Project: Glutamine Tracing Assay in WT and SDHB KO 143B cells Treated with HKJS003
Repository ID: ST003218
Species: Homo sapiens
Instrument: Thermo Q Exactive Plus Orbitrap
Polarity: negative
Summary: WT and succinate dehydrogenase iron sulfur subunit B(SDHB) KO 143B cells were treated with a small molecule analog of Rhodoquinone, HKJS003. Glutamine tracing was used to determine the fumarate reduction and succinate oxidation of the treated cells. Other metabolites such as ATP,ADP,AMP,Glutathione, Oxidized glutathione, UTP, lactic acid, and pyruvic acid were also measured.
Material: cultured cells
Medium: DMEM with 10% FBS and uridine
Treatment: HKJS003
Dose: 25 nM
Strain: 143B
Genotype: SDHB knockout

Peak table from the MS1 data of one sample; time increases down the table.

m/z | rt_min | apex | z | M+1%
297.973 | 8.20 | 6.7e4 | - | -
407.080 | 8.20 | 6.3e4 | - | -
304.150 | 8.20 | 6.3e4 | - | -
528.108 | 8.20 | 6.3e4 | - | -
242.069 | 8.20 | 6.2e4 | - | -
316.130 | 8.20 | 5.7e4 | - | -
506.125 | 8.20 | 5.5e4 | - | -
310.084 | 8.20 | 5.3e4 | - | -
392.158 | 8.20 | 1.2e5 | - | -
349.047 | 8.20 | 8.7e4 | - | -
340.122 | 8.20 | 8.3e4 | - | -
326.038 | 8.20 | 6.3e4 | - | -
501.180 | 8.20 | 6.1e4 | - | -
119.024 | 8.22 | 4.2e5 | - | -
173.082 | 8.22 | 4.2e5 | - | -
173.046 | 8.22 | 4.2e5 | - | -
160.051 | 8.22 | 3.8e5 | - | -
216.089 | 8.22 | 3.7e5 | - | -
213.089 | 8.22 | 3.7e5 | - | -
177.077 | 8.22 | 3.6e5 | - | -
116.024 | 8.22 | 3.6e5 | - | -
190.073 | 8.22 | 3.5e5 | - | -
228.089 | 8.22 | 3.4e5 | - | -
214.073 | 8.22 | 3.4e5 | - | -
149.046 | 8.22 | 3.3e5 | - | -
158.046 | 8.22 | 3.0e5 | - | -
210.078 | 8.22 | 2.9e5 | - | -
152.091 | 8.22 | 2.7e5 | - | -
219.064 | 8.22 | 2.7e5 | - | -
183.067 | 8.22 | 2.7e5 | - | -
174.067 | 8.22 | 2.6e5 | - | -
164.046 | 8.22 | 2.6e5 | - | -
147.030 | 8.22 | 2.4e5 | - | -
203.093 | 8.22 | 2.4e5 | - | -
119.060 | 8.22 | 2.3e5 | - | -
156.056 | 8.22 | 2.3e5 | - | -
200.093 | 8.22 | 2.2e5 | - | -
221.077 | 8.22 | 2.2e5 | - | -
243.100 | 8.22 | 2.1e5 | - | -
237.089 | 8.22 | 2.0e5 | - | -
